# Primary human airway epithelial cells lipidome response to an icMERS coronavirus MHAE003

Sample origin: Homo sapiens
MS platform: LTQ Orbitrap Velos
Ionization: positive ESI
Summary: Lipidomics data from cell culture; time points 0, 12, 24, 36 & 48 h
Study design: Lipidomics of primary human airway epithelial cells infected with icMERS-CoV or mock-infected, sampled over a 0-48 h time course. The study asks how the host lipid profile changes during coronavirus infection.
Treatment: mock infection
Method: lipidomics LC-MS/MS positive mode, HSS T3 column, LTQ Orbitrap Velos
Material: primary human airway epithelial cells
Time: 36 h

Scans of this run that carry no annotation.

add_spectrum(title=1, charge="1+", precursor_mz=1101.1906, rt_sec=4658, mz_values=[1066.469,1083.319,1084.424], intensity_values=[5,9,100])

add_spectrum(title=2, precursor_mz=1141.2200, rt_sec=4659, mz_values=[469.507,594.763,596.271,896.147,955.081,1027.271,1028.326,1081.600,1083.234,1085.464,1096.024,1097.354,1123.507,1124.601], intensity_values=[13,24,7,10,7,11,14,18,10,21,9,18,100,19])

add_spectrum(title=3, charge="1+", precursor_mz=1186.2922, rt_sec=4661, mz_values=[511.809,550.622,935.197,1077.903,1102.401,1103.344,1125.884,1127.764,1129.474,1131.353,1132.314,1144.686,1169.442,1170.285], intensity_values=[10,10,9,9,15,10,10,14,21,13,33,15,100,22])

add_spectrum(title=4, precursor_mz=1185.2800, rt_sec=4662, mz_values=[319.253,563.906,624.587,654.765,1100.562,1103.808,1125.260,1127.596,1139.290,1150.389,1153.588,1167.527,1168.357,1169.069], intensity_values=[15,14,19,18,15,36,52,17,15,19,15,100,54,36])

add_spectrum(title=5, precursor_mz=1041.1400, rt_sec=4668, mz_values=[719.044,723.703,943.405,957.388,980.745,983.320,985.230,999.371,1005.408,1006.455,1009.372,1022.674,1023.389,1024.324], intensity_values=[13,12,14,12,21,13,9,19,18,29,10,13,100,100])

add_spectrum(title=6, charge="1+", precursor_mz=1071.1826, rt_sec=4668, mz_values=[156.997,364.033,408.018,429.412,516.987,650.338,724.526,768.723,905.066,955.646,1027.595,1071.177], intensity_values=[4,4,6,4,5,4,5,5,5,5,6,100])

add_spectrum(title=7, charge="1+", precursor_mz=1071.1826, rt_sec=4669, mz_values=[356.434,577.755,621.868,676.937,691.036,802.772,907.622,1011.754,1013.394,1024.392,1036.332,1041.389,1053.316,1054.332], intensity_values=[9,7,8,9,8,8,7,11,11,16,18,14,65,100])

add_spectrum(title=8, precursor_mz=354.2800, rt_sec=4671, mz_values=[103.064,118.092,175.049,336.365,337.242], intensity_values=[100,26,68,12,37])

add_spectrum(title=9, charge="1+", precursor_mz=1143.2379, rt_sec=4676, mz_values=[568.917,891.795,902.371,916.112,1045.735,1057.172,1058.136,1060.338,1085.341,1100.526,1102.288,1109.332,1126.401,1127.434], intensity_values=[22,22,17,20,18,17,24,23,22,17,26,21,82,100])

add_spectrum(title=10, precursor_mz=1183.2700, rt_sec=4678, mz_values=[837.907,859.014,875.217,1109.614,1111.486,1123.297,1124.400,1125.355,1130.355,1148.408,1150.456,1153.443,1165.470,1175.071], intensity_values=[10,10,8,9,12,10,12,9,9,37,22,9,100,14])

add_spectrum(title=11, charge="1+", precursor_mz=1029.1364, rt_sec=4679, mz_values=[114.136,266.135,271.849,405.872,462.305,483.689,514.510,586.183,630.585,845.709,858.275,884.541,914.716,1029.128], intensity_values=[6,6,8,7,6,7,6,8,6,6,7,6,6,100])

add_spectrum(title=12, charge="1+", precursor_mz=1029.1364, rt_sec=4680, mz_values=[659.111,771.058,800.837,830.606,903.095,940.117,942.452,944.318,969.830,971.112,993.484,999.223,1011.310,1012.201], intensity_values=[6,6,6,6,6,6,9,12,43,20,10,9,51,100])

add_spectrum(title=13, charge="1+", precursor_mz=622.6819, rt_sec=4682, mz_values=[267.310,298.335,300.327,323.362,562.544,604.754,605.553], intensity_values=[8,4,13,16,7,100,19])

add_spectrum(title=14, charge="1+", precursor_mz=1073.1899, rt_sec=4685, mz_values=[857.393,976.427,988.105,989.016,992.781,1014.043,1015.056,1036.894,1044.029,1054.715,1055.628,1056.343,1057.288,1064.506], intensity_values=[14,19,47,19,19,15,15,24,17,67,54,100,18,26])

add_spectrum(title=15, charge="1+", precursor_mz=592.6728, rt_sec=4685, mz_values=[591.662,591.816,591.857,591.903,591.947,592.339,592.384,592.422,592.471,592.503,592.673,592.824,592.858,592.902], intensity_values=[75,1,1,1,1,1,1,1,1,1,100,1,1,1])

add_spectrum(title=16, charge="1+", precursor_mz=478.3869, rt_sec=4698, mz_values=[337.340,393.219,415.332,417.746,418.487,420.283,421.518,435.294,436.311,441.985,443.240,459.473,460.500,461.405], intensity_values=[11,13,7,12,29,17,11,13,18,12,14,25,100,47])

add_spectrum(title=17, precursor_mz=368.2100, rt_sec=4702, mz_values=[132.094,308.096,349.394,350.352,351.325], intensity_values=[100,6,5,17,8])

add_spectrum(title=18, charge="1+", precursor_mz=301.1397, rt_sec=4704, mz_values=[198.194,199.086,211.248,225.130,227.217,240.275,241.188,243.193,244.176,245.139,255.273,257.209,283.344,284.220], intensity_values=[14,11,13,13,13,58,32,16,17,15,23,16,100,47])

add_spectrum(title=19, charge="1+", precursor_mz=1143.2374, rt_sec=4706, mz_values=[474.432,538.954,636.605,809.749,891.818,910.711,926.492,1058.485,1083.159,1099.331,1108.486,1125.537,1126.515,1134.638], intensity_values=[13,24,14,16,24,15,27,26,19,19,21,90,100,14])

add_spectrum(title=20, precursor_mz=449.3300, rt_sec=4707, mz_values=[290.137,291.139,309.321,364.063,365.262,389.349,391.281,403.399,405.315,407.351,421.489,431.354,432.412,433.186], intensity_values=[7,15,7,9,7,14,18,11,13,6,6,100,14,7])

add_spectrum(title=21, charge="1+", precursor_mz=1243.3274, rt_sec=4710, mz_values=[777.082,1033.177,1120.534,1158.298,1171.373,1183.362,1186.231,1187.165,1196.430,1199.895,1207.577,1208.651,1214.322,1225.471], intensity_values=[14,15,10,12,14,14,17,12,14,12,16,14,12,100])

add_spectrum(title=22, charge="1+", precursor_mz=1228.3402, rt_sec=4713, mz_values=[612.728,668.668,905.206,927.165,1117.567,1131.562,1171.359,1172.375,1174.363,1194.601,1209.839,1211.003,1211.663,1212.729], intensity_values=[21,24,20,19,45,22,43,28,65,28,51,22,100,20])

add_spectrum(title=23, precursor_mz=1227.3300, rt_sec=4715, mz_values=[606.825,614.811,666.713,945.787,960.239,1114.255,1135.606,1168.160,1169.338,1172.629,1177.309,1191.590,1209.401,1210.250], intensity_values=[16,13,41,14,19,13,12,23,27,14,12,30,100,58])

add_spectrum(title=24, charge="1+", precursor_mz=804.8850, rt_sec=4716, mz_values=[142.122,184.073,272.295,282.315,296.330,300.325,356.387,548.611,786.876,804.889], intensity_values=[7,22,4,7,28,81,22,9,18,100])

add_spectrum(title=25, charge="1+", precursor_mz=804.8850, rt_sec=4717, mz_values=[356.439,787.032,787.897], intensity_values=[100,19,7])

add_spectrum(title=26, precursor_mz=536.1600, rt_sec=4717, mz_values=[149.044,167.055,221.083,223.063,239.094,281.050,299.061,320.918,344.976,359.028,415.035,417.856,476.869,503.106], intensity_values=[39,15,10,10,6,51,100,10,11,15,56,27,60,12])

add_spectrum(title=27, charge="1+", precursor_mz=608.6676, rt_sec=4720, mz_values=[296.399,352.492,590.842,591.827], intensity_values=[20,24,100,43])

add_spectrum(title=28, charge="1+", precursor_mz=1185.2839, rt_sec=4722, mz_values=[477.532,691.937,764.882,831.172,864.838,1018.228,1042.754,1100.340,1124.895,1125.876,1151.379,1167.457,1168.506,1176.908], intensity_values=[18,14,15,21,19,14,18,25,18,34,17,100,92,22])

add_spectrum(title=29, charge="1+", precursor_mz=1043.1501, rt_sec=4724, mz_values=[547.495,603.896,686.075,752.662,885.648,896.238,941.086,986.091,997.146,998.726,1001.561,1008.302,1025.285,1026.368], intensity_values=[10,11,8,7,9,10,8,10,9,12,10,13,100,95])

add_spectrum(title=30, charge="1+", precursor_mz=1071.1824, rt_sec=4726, mz_values=[591.723,771.950,888.891,950.431,986.596,989.331,1007.157,1011.097,1012.048,1036.924,1041.138,1053.307,1054.244,1060.751], intensity_values=[10,12,10,12,22,17,12,31,25,15,12,100,98,14])

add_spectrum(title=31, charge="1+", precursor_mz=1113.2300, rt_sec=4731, mz_values=[564.813,779.780,824.075,833.046,860.789,1025.433,1028.814,1046.292,1053.487,1067.168,1094.693,1095.349,1096.343,1099.516], intensity_values=[15,18,19,16,22,35,20,16,26,21,26,100,27,23])

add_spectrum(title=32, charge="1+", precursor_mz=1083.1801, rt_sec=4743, mz_values=[91.110,92.878,104.030,109.101,138.895,159.187,184.073,457.445,631.144,899.795,910.077,1025.656,1048.241,1083.186], intensity_values=[4,4,5,5,4,4,31,4,4,4,4,4,4,100])

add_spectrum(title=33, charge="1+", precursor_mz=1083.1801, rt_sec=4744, mz_values=[605.723,929.874,998.620,1002.053,1009.257,1022.515,1023.770,1024.836,1026.141,1047.593,1048.311,1053.499,1065.363,1066.346], intensity_values=[10,7,9,7,11,8,27,21,8,22,9,7,100,42])

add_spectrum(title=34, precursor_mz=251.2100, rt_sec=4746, mz_values=[124.098,139.156,153.196,154.117,179.185,180.172,191.176,193.205,194.151,209.172,233.203,234.169], intensity_values=[15,9,8,100,15,9,13,9,26,5,31,19])

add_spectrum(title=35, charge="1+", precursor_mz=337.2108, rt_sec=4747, mz_values=[179.146,238.273,249.279,253.056,277.022,279.248,280.220,291.310,293.295,295.213,301.299,309.374,319.234,320.304], intensity_values=[10,16,9,12,38,20,13,8,11,18,17,8,100,18])

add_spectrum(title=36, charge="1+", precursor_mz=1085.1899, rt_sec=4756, mz_values=[268.327,768.016,832.738,987.218,997.416,1010.080,1024.431,1025.146,1049.192,1050.061,1055.481,1067.327,1068.361,1071.732], intensity_values=[11,11,14,16,20,11,14,22,15,12,12,89,100,21])

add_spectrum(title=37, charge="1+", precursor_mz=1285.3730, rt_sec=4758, mz_values=[680.860,695.725,1002.747,1047.432,1167.417,1197.956,1200.759,1227.466,1228.474,1229.556,1265.578,1266.590,1267.590,1269.031], intensity_values=[36,16,18,29,23,20,22,24,25,18,16,20,100,29])

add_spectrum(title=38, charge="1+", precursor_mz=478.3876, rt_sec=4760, mz_values=[95.085,102.128,123.116,167.993,263.900,281.911,304.903,322.914,360.838,418.854,419.851], intensity_values=[4,11,4,5,7,6,13,37,35,13,100])

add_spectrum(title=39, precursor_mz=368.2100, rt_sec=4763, mz_values=[132.124,308.218,310.248,350.326,351.314], intensity_values=[100,5,5,25,7])

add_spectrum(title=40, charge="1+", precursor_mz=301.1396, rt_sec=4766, mz_values=[99.938,171.083,183.026,185.008,213.272,218.245,225.101,231.257,241.286,242.277,243.190,244.271,245.169,284.325], intensity_values=[47,16,96,19,64,54,41,45,93,35,100,99,93,88])

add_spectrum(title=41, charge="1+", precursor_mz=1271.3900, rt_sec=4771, mz_values=[323.196,614.741,694.883,761.681,862.045,907.923,1186.382,1213.494,1215.219,1218.511,1225.669,1236.674,1253.339,1254.222], intensity_values=[18,23,24,23,18,20,18,36,21,21,27,33,100,51])

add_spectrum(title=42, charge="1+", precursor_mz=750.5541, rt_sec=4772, mz_values=[386.778,390.391,412.464,609.800,626.716,627.661,652.738,665.973,690.734,692.407,707.640,708.588,732.527,733.909], intensity_values=[7,19,8,10,19,8,7,10,20,7,100,11,52,23])

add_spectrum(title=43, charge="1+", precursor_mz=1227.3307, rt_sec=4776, mz_values=[596.462,833.985,901.153,920.873,932.109,950.495,1112.754,1167.749,1171.673,1181.749,1188.050,1209.370,1210.487,1225.025], intensity_values=[28,10,9,14,13,12,12,24,16,10,17,92,100,12])

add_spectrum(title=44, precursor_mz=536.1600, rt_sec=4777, mz_values=[149.044,167.055,221.083,223.063,281.050,299.061,320.918,344.975,359.028,415.035,417.856,451.862,476.869,503.106], intensity_values=[40,17,9,10,48,100,11,15,16,51,30,8,52,7])

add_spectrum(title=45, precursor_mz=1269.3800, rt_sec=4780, mz_values=[651.869,682.884,708.579,932.010,1153.382,1184.352,1185.019,1195.617,1211.817,1226.401,1233.736,1238.718,1251.557,1252.565], intensity_values=[18,33,40,25,22,69,22,21,62,16,29,48,100,42])

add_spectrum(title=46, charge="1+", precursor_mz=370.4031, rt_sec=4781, mz_values=[285.294,310.165,311.253,312.106,328.294,329.192,352.434,353.274], intensity_values=[8,11,4,5,4,11,100,30])

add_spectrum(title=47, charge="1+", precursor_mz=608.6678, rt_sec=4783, mz_values=[296.338,590.817,591.775], intensity_values=[20,100,40])

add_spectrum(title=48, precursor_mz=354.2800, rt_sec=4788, mz_values=[103.083,175.140,337.295], intensity_values=[100,60,30])

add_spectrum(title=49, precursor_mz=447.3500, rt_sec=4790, mz_values=[141.098,149.076,289.082,307.162,387.414,389.214,429.409,430.304,431.106], intensity_values=[70,8,100,31,5,7,24,11,21])

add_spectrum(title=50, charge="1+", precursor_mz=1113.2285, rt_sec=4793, mz_values=[816.229,827.676,845.141,845.949,856.742,879.815,971.381,1025.309,1028.602,1053.648,1055.205,1073.559,1095.265,1096.219], intensity_values=[28,17,20,32,15,30,15,16,37,53,25,19,100,19])

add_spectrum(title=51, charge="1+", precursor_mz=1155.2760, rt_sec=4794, mz_values=[1001.933,1008.053,1012.698,1058.237,1070.865,1097.547,1102.285,1113.336,1120.451,1121.469,1123.401,1136.627,1137.508,1138.528], intensity_values=[13,15,17,26,11,27,10,22,13,13,12,11,100,24])

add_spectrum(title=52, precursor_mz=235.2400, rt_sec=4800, mz_values=[118.091,138.126,153.101,175.088,178.157,192.998,217.201], intensity_values=[100,21,5,6,19,14,11])

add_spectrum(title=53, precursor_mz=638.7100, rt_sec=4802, mz_values=[283.318,311.342,619.849,620.858,621.709], intensity_values=[7,10,100,82,13])

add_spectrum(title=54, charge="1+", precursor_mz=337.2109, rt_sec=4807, mz_values=[123.015,179.086,209.197,223.236,237.111,249.295,253.299,277.167,295.262,296.188,301.322,309.369,319.384,320.348], intensity_values=[5,9,6,8,7,7,9,22,15,5,17,8,100,18])

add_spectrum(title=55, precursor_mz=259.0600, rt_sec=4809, mz_values=[162.045,185.139,198.138,199.154,200.089,202.176,203.162,216.157,217.195,229.178,231.248,240.141,241.137,242.151], intensity_values=[100,53,31,45,14,49,20,11,28,40,19,17,59,23])

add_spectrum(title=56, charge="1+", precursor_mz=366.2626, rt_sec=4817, mz_values=[101.880,129.872,133.882,152.031,154.119,254.280,268.298,284.294,291.352,320.294,320.952,329.820,348.221], intensity_values=[45,37,40,34,94,51,100,82,36,42,42,40,79])

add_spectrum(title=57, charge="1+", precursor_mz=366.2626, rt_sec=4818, mz_values=[235.287,279.246,281.093,306.157,307.069,308.306,309.231,323.203,324.255,330.353,331.347,338.358,348.309,349.297], intensity_values=[9,8,10,16,7,24,11,6,13,8,6,7,100,20])

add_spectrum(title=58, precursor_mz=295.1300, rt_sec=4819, mz_values=[140.160,155.170,178.170,181.194,196.193,197.147,207.184,235.223,237.192,238.252,252.300,277.260,278.256], intensity_values=[16,5,7,23,27,6,5,9,9,100,4,67,34])

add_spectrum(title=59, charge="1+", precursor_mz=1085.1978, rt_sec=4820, mz_values=[631.283,833.011,847.642,859.375,958.062,961.130,982.823,1000.317,1025.335,1026.208,1026.913,1041.406,1067.310,1068.306], intensity_values=[11,12,14,15,10,11,16,14,14,21,21,13,100,70])

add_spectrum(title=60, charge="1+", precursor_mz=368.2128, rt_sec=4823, mz_values=[132.088,308.259,349.727,350.363,351.359], intensity_values=[100,8,5,18,11])

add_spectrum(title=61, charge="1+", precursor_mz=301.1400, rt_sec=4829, mz_values=[154.171,223.228,227.225,240.286,241.239,244.199,255.149,256.221,258.957,263.782,273.259,282.330,283.170,284.253], intensity_values=[12,13,21,49,55,17,35,14,22,15,14,14,100,31])

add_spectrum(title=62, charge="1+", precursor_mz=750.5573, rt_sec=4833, mz_values=[364.370,390.361,412.364,609.708,626.802,665.261,665.893,691.621,707.615,714.686,715.619,731.906,732.718,733.821], intensity_values=[11,16,8,10,23,9,9,18,100,8,11,9,42,26])

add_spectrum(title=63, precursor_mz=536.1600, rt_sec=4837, mz_values=[149.044,167.055,221.084,223.063,281.050,299.061,320.918,344.975,359.028,415.035,417.856,451.862,476.869,503.106], intensity_values=[41,17,9,10,52,100,12,14,17,54,29,9,64,9])

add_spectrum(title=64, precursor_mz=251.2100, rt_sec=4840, mz_values=[124.080,139.104,153.083,154.101,179.162,180.184,191.096,193.193,194.158,209.185,233.156,234.198], intensity_values=[14,8,10,100,13,9,9,6,28,7,31,19])

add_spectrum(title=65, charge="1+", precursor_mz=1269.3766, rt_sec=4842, mz_values=[708.995,862.066,874.826,936.826,1017.982,1054.970,1144.575,1186.032,1209.470,1210.371,1223.177,1240.430,1252.522,1253.575], intensity_values=[12,19,20,13,13,13,12,30,22,17,13,13,46,100])

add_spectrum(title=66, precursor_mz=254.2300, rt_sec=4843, mz_values=[138.104,139.075,152.109,154.159,178.124,179.138,181.167,182.166,194.128,196.147,197.178,235.248,236.193,237.145], intensity_values=[39,21,18,17,23,15,22,25,16,83,47,49,100,40])

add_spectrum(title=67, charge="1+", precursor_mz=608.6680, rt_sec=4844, mz_values=[296.359,352.436,590.799,591.798], intensity_values=[18,24,100,40])

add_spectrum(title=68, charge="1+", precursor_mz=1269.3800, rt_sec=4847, mz_values=[704.859,708.700,709.772,1143.466,1162.085,1167.329,1184.572,1209.342,1210.624,1250.508,1251.792,1252.650,1253.649,1264.090], intensity_values=[8,8,9,14,11,17,12,11,15,7,100,64,9,17])

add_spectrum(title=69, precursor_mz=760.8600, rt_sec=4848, mz_values=[184.073,760.861], intensity_values=[75,100])

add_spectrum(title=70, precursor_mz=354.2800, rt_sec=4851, mz_values=[103.099,118.153,175.142,337.309], intensity_values=[100,32,62,29])

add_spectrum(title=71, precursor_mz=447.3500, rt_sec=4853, mz_values=[85.121,141.070,149.044,235.248,289.098,307.224,387.303,389.271,429.429,430.380,431.209], intensity_values=[17,57,6,4,100,31,9,4,27,9,23])

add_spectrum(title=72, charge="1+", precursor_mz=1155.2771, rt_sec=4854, mz_values=[515.047,749.745,809.151,836.696,857.027,947.028,984.419,1095.902,1097.009,1098.032,1099.400,1111.525,1138.396,1139.257], intensity_values=[19,33,25,31,19,18,17,31,24,21,30,19,100,38])

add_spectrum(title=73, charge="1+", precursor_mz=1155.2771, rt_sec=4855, mz_values=[561.545,713.871,806.842,845.007,865.632,873.574,993.305,1070.078,1095.575,1096.335,1117.612,1119.586,1137.604,1138.597], intensity_values=[32,56,26,39,34,33,30,87,37,38,38,56,99,100])

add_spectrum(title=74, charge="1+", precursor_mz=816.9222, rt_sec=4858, mz_values=[184.073,185.076,816.923], intensity_values=[11,1,100])

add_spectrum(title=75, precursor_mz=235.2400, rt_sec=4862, mz_values=[118.091,132.118,136.131,138.135,153.135,175.096,178.168,193.042,217.138,218.134], intensity_values=[100,7,4,26,5,7,22,15,10,4])

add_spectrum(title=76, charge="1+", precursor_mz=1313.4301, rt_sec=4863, mz_values=[607.936,751.839,752.775,886.140,1169.419,1208.927,1219.652,1228.793,1252.475,1255.661,1257.568,1295.046,1295.741,1296.473], intensity_values=[45,48,54,72,52,43,41,97,43,47,100,80,77,55])

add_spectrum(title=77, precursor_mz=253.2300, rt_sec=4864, mz_values=[138.133,139.095,153.119,154.151,180.202,182.204,193.230,195.179,196.199,211.087,235.252,236.237], intensity_values=[40,21,24,19,56,4,6,15,81,17,100,41])

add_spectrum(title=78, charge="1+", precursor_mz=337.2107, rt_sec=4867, mz_values=[135.116,163.163,179.106,225.213,252.167,263.199,265.267,277.257,279.235,293.243,295.254,301.319,319.323,320.207], intensity_values=[6,5,7,5,5,6,15,29,16,5,11,12,100,16])

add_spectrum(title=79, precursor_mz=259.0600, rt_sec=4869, mz_values=[147.073,156.162,162.106,185.084,198.169,199.211,200.114,202.173,203.036,217.201,229.157,240.236,241.181,242.186], intensity_values=[11,9,100,51,55,60,30,34,10,28,39,11,60,37])

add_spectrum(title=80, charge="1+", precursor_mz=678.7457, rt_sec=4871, mz_values=[593.362,618.550,620.674,623.545,660.785,661.619,662.575], intensity_values=[4,5,9,4,77,100,11])

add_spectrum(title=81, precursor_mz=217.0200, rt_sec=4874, mz_values=[98.975,111.044,114.091,155.070,156.101,157.096,157.934,158.012,158.947,173.080,174.972,175.112,175.985,217.017], intensity_values=[1,1,1,7,1,1,4,2,8,4,1,1,1,100])

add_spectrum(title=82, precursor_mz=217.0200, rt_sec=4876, mz_values=[147.164,155.064,156.090,157.129,158.061,159.190,170.222,173.166,175.197,176.034,189.207,198.227,199.208,200.217], intensity_values=[8,10,17,100,48,4,4,29,20,35,11,22,32,5])

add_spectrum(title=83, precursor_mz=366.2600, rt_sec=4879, mz_values=[140.037,153.924,154.120,170.174,179.097,206.052,218.879,242.827,281.125,284.289,288.768,348.213,360.931], intensity_values=[17,15,100,21,19,17,18,18,16,23,16,23,18])

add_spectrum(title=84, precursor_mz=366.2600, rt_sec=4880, mz_values=[154.143,281.227,282.327,291.982,306.186,307.153,309.248,310.376,322.291,324.258,330.299,348.290,349.284,349.894], intensity_values=[27,15,9,10,26,9,18,10,11,10,7,100,40,6])

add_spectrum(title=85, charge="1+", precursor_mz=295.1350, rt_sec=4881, mz_values=[138.112,141.165,180.199,182.214,183.206,195.174,197.241,220.256,235.195,237.211,238.243,259.312,277.264,278.275], intensity_values=[8,6,26,7,6,12,7,6,11,8,100,7,56,40])

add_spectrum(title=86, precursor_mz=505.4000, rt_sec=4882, mz_values=[283.190,326.013,417.414,420.185,420.989,445.351,446.694,447.356,462.918,469.371,471.187,487.464,488.494,497.194], intensity_values=[17,7,8,21,11,26,7,21,9,9,7,100,16,23])

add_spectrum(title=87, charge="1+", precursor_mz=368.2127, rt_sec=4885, mz_values=[132.123,308.214,350.353,351.375], intensity_values=[100,7,16,9])

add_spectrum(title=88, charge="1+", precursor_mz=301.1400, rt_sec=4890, mz_values=[173.210,216.058,240.186,241.130,242.253,243.161,245.153,255.263,257.095,259.069,273.262,282.229,283.212,284.252], intensity_values=[10,10,64,30,16,27,57,32,24,28,14,33,100,36])

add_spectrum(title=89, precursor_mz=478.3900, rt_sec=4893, mz_values=[102.127,167.993,304.902,322.914,359.840,360.838,418.856,419.851,478.384], intensity_values=[5,6,14,32,4,27,11,100,7])

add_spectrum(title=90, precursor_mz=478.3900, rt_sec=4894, mz_values=[361.026,393.091,393.936,402.399,419.778,420.454,433.414,442.364,443.239,449.009,459.528,460.438,461.382,462.318], intensity_values=[10,22,11,11,29,19,8,14,14,9,23,100,66,11])

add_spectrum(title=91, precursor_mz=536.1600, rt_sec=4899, mz_values=[149.044,167.055,221.084,223.063,281.050,299.061,320.918,344.975,359.027,415.035,417.856,451.861,476.869,503.106], intensity_values=[40,16,9,9,52,100,9,13,16,49,26,8,55,7])
